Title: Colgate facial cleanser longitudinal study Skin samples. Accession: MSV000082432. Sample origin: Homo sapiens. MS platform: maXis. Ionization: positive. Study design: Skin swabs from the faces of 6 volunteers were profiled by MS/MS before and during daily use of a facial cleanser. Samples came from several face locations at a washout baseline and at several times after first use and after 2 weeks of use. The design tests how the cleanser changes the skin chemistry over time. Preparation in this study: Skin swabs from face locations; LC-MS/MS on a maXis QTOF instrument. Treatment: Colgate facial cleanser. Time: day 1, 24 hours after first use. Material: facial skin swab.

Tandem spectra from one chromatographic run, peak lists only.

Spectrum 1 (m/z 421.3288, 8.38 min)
strong (>30%): 421.329
medium (5-30%): 419.317 191.177 170.156 163.149 141.099 121.064
weak (<5%): 419.272 382.196 381.311 379.303 359.232 339.283 333.214 322.146 321.143 297.223 271.209 229.190 203.043 201.164 187.145 177.118 121.103

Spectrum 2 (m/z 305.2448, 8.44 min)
strong (>30%): 289.139 285.237 269.122 238.144
medium (5-30%): 243.287

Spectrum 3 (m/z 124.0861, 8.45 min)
strong (>30%): 124.087
medium (5-30%): 123.963
weak (<5%): 123.089 122.959

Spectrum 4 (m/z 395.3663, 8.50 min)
strong (>30%): 395.372 393.295
medium (5-30%): 393.207 393.152 379.317 352.366 349.091 338.338 322.224 311.114 289.285 287.283 281.135 275.284 272.213 259.248 257.195 242.191 241.196 226.965 209.220 203.174 201.168 193.128 175.149 173.141 171.119 161.128 159.114 151.144 145.100 133.098 121.105 107.083 105.073 99.115

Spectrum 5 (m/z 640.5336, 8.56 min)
strong (>30%): 640.529 623.507
medium (5-30%): 638.457 637.544 637.488 637.460 624.570 623.557 579.470 563.269 533.389 519.318 427.224 425.333 381.161 341.211 340.289 325.159 314.276 310.316 283.265 260.185 241.153 241.098 235.136 233.176 230.161 215.060 203.179 199.094 191.141 183.099 133.086 111.085 99.083 97.063

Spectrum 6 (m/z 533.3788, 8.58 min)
strong (>30%): 533.380
medium (5-30%): 531.387 516.472 298.271 296.267 283.252 283.174 251.160 249.150 239.145 177.113 133.084 101.097 95.085
weak (<5%): 409.390 375.327 365.344 350.312 341.347 331.186 307.262 299.291 291.124 280.265 278.151 270.226 250.256 246.233 234.058 224.171 209.155 187.154 171.115 157.096 117.090 100.113

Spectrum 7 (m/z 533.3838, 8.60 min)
strong (>30%): 533.380
medium (5-30%): 531.364 298.273 177.112 119.086
weak (<5%): 531.412 531.314 516.471 507.297 497.401 363.172 299.254 297.262 291.193 284.187 283.170 282.279 281.257 280.264 279.163 263.240 262.245 260.240 252.228 251.201 249.105 243.152 239.149 237.219 229.917 191.128 137.128 133.086 117.093 117.069 100.083

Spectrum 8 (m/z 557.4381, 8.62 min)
strong (>30%): 557.431
medium (5-30%): 555.422 555.383 555.285 540.502 539.478 538.480 527.280 524.419 523.412 520.472 466.335 462.294 385.229 349.277 334.234 333.079 317.176 315.150 301.187 299.275 290.225 282.272 264.245 257.148 254.244 250.251 247.247 233.171 227.151 197.102 191.096 179.107 175.132 121.101 117.068

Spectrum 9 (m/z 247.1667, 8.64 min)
strong (>30%): 247.169 124.085
medium (5-30%): 206.137 165.112 107.087 99.044

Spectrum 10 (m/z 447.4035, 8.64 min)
strong (>30%): 447.398 445.354 255.268 195.122 133.084
medium (5-30%): 445.241 431.287 431.076 427.331 411.279 405.311 399.234 369.286 367.357 367.294 359.036 322.316 297.269 297.188 290.260 283.257 269.182 256.274 247.008 245.224 239.152 215.140 197.229 196.122 191.102 180.070 179.167 178.113 163.147 151.104 127.153

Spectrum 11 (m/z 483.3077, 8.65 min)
strong (>30%): 483.307
medium (5-30%): 481.273 466.325 465.390 441.306 347.292 341.245 323.231 290.152 223.132 213.120 209.081 202.092 198.118 180.099 167.041 163.112 157.104 139.075 123.039 116.040
weak (<5%): 481.375 480.508 467.417 463.404 455.281 441.344 355.298 349.322 253.106 251.127 244.017 229.124 191.169 151.190 97.063

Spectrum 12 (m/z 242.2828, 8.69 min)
strong (>30%): 195.139 143.143

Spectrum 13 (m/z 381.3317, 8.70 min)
strong (>30%): 379.226 365.327 347.249 337.305 279.147 277.122 263.279 97.063
medium (5-30%): 379.346 379.205 365.191 325.195 319.297 301.286 291.145 271.231 259.246 239.155 217.200 217.118 169.160 147.117

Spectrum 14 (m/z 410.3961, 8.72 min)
strong (>30%): 410.395
medium (5-30%): 408.369 408.333 395.347 394.409 373.386 327.238 325.255 299.303 267.268 258.004 229.184 219.054 199.149 194.197 183.103 171.113 165.095 160.119 157.087 153.095 127.074 93.072 79.051
weak (<5%): 303.309

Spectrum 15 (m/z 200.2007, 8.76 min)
strong (>30%): 200.199
medium (5-30%): 183.100 155.106

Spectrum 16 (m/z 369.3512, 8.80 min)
strong (>30%): 369.355
medium (5-30%): 367.345 367.255 335.328 313.201 301.283 299.278 294.131 291.273 257.225 243.208 235.241 233.231 225.219 217.195 203.177 201.163 175.148 163.115 161.130 150.135 139.115 135.117 133.102 109.100 95.087 91.060

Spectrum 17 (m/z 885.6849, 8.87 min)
strong (>30%): 843.979 403.340 287.255 247.223 229.216 175.131 117.090 115.077 113.130
medium (5-30%): 885.680 715.515 480.376 453.282 413.228 387.314 364.312 363.302 345.300 342.926 305.257 289.266 288.257 275.226 260.121 245.148 234.180 233.179 230.212 210.151 204.145 191.141 187.091 175.983 171.174 157.128 114.140

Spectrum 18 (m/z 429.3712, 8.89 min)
strong (>30%): 429.377
medium (5-30%): 427.362 427.300 414.334 411.344 411.281 403.319 391.252 357.301 349.180 340.305 247.238 225.164 219.134 218.161 208.128 203.138 201.128 197.076 193.083 191.140 189.108 185.133 177.125 175.108 167.052 165.094 163.115 161.102 149.133 126.091 105.069
weak (<5%): 394.346

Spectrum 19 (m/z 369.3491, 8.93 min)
strong (>30%): 369.347 367.350 259.205
medium (5-30%): 367.324 367.249 351.184 349.225 339.093 333.237 332.320 327.210 283.021 267.259 255.219 248.959 236.081 219.208 215.180 215.141 213.158 193.187 193.124 189.158 175.149 161.134 159.122 150.137 135.116 129.055 124.116 121.106 119.084 101.059 95.090 81.071

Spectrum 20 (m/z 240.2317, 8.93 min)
strong (>30%): 240.234
medium (5-30%): 223.167 163.074 139.103 125.096 111.079
weak (<5%): 184.903

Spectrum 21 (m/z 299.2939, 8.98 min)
strong (>30%): 271.265
medium (5-30%): 297.212 297.114 289.274 278.301 272.298 259.260 235.243 229.218 182.132 174.096 165.092 159.133 157.066 139.078 111.044 109.100 99.082 95.087
weak (<5%): 101.093

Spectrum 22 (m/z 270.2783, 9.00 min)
strong (>30%): 270.276
medium (5-30%): 251.227 235.140 233.215 223.205 211.147 201.095 165.086 139.109 117.094
weak (<5%): 253.209

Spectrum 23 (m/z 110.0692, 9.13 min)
strong (>30%): 103.873 102.009

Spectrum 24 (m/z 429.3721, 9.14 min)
strong (>30%): 429.378 427.398 165.091
medium (5-30%): 427.308 412.375 373.312 331.296 327.171 301.198 256.089 219.144 207.214 205.121 191.105 190.132 189.124 177.089 175.106 166.098 164.126 159.111 151.113 151.096 149.055 121.031 95.090
weak (<5%): 389.113 159.987 104.068

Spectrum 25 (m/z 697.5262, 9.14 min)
strong (>30%): 697.519
weak (<5%): 694.577 562.601 489.169 450.364 409.217 401.217 396.417 379.244 361.240 321.124 315.239 309.270 307.270 282.255 282.184 281.251 259.240 259.226 249.143 237.229 226.184 219.163 204.081 190.129 176.134 173.121 159.131 159.111 157.117 157.097 138.102 137.093 117.091 105.083 95.081

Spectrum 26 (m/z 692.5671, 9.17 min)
strong (>30%): 692.569 281.249 175.132
medium (5-30%): 677.466 675.554 675.512 613.463 587.388 575.414 506.340 413.260 361.227 317.255 291.209 282.254 273.161 243.140 241.179 234.172 233.174 227.131 225.193 215.161 215.039 214.189 207.137 173.118 169.199 167.083 159.141 133.087 127.155 117.091 109.063 99.081 81.033

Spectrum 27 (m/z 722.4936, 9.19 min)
strong (>30%): 664.457 663.447 495.261 383.138
medium (5-30%): 665.462 608.395 607.402 552.330 551.338 496.261 440.207 439.200 398.278 349.272 328.078 327.081 308.118 307.263 307.102 291.218 282.248 281.237 269.247 255.241 251.044 241.255 221.153 207.147 198.087 166.128 84.079
weak (<5%): 590.013 312.241 309.280 262.195 175.137

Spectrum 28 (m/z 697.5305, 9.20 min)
strong (>30%): 697.523
medium (5-30%): 695.573 694.585 694.549 676.662 634.570 621.492 581.354 523.386 484.322 479.249 454.353 423.362 387.347 364.333 353.267 335.217 329.753 315.204 285.275 269.210 264.217 233.187 205.136 176.139 175.134 173.119 117.090

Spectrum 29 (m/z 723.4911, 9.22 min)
strong (>30%): 664.455 663.455 607.392 551.325 495.265 439.206
medium (5-30%): 685.435 665.466 608.412 608.388 552.331 497.273 496.265 440.207 384.150 383.141 327.074 269.249 233.176
weak (<5%): 666.449 609.393 523.381 441.202 234.191 133.089 87.042

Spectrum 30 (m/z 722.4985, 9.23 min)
strong (>30%): 664.453 663.450 495.267
medium (5-30%): 665.453 609.403 608.396 607.392 552.324 551.329 496.273 440.205 439.203 383.137 327.076 269.247 251.040 175.132
weak (<5%): 553.321 157.121

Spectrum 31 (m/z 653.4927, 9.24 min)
strong (>30%): 653.493
medium (5-30%): 552.412 442.220 413.364 349.254 289.159 281.245 273.203 251.246 231.190 195.112 175.132 173.155 147.097 117.092 115.109
weak (<5%): 640.476 623.381 606.505 563.510 493.412 457.313 384.320 374.206 339.258 333.242 329.177 308.149 307.255 299.283 269.176 233.174 226.114 213.149 177.140 115.072

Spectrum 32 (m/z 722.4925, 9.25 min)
strong (>30%): 664.455 663.454 607.391 495.266 383.142
medium (5-30%): 665.459 608.390 552.331 551.317 496.270 440.208 439.204 327.079 117.100
weak (<5%): 384.150 328.086 233.177 142.939

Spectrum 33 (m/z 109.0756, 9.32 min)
strong (>30%): 109.076
medium (5-30%): 98.948

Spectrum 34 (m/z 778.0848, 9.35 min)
strong (>30%): 693.993
medium (5-30%): 778.094 736.037 695.000 561.976 541.963 521.979 429.953 317.928 297.933 290.933 225.930 175.135 117.087
weak (<5%): 693.930 581.981 469.963 449.959 357.958 340.880 226.906 177.113 137.097

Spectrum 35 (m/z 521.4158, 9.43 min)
strong (>30%): 521.416
medium (5-30%): 518.497 506.496 503.479 462.042 460.248 399.249 355.233 349.304 339.299 281.252 265.265 258.269 255.215 241.231 215.157 177.163 170.189 165.126
weak (<5%): 405.930 163.143

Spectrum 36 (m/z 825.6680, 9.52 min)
strong (>30%): 343.316 285.278 233.183 228.242 227.239 117.090
medium (5-30%): 822.610 821.995 789.549 523.370 429.962 427.357 425.303 401.336 399.342 349.257 344.329 310.207 292.227 291.232 286.285 279.185 271.224 261.225 253.209 241.217 234.176 203.129 186.120 176.139 169.190 113.134 101.098 100.121 99.111 87.044

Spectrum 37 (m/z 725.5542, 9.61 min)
strong (>30%): 725.554
medium (5-30%): 722.596 253.224
weak (<5%): 723.574 704.453 664.449 660.500 583.195 528.329 497.387 485.347 444.323 411.393 385.262 331.153 327.080 325.248 313.306 292.226 285.160 257.246 254.226 235.194 233.225 227.198 213.152 205.122 191.149 175.130 173.153 149.131 147.121 141.087 133.097 131.069 104.069

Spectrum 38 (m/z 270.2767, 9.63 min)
strong (>30%): 270.274
medium (5-30%): 252.224 179.098 123.116 92.107 91.979 91.866

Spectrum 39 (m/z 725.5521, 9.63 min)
strong (>30%): 725.557
medium (5-30%): 664.459 413.365 117.086
weak (<5%): 723.565 707.712 663.488 537.911 535.334 506.340 497.352 497.281 496.274 480.395 452.493 432.200 411.362 393.182 379.333 331.219 309.168 307.260 295.264 291.149 289.234 289.203 277.162 255.267 250.210 231.164 229.141 211.136 209.158 191.122 175.125 157.120

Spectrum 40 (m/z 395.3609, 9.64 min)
strong (>30%): 393.856 376.365 375.228 261.185 236.131 224.084 203.123 186.105 155.104 97.101
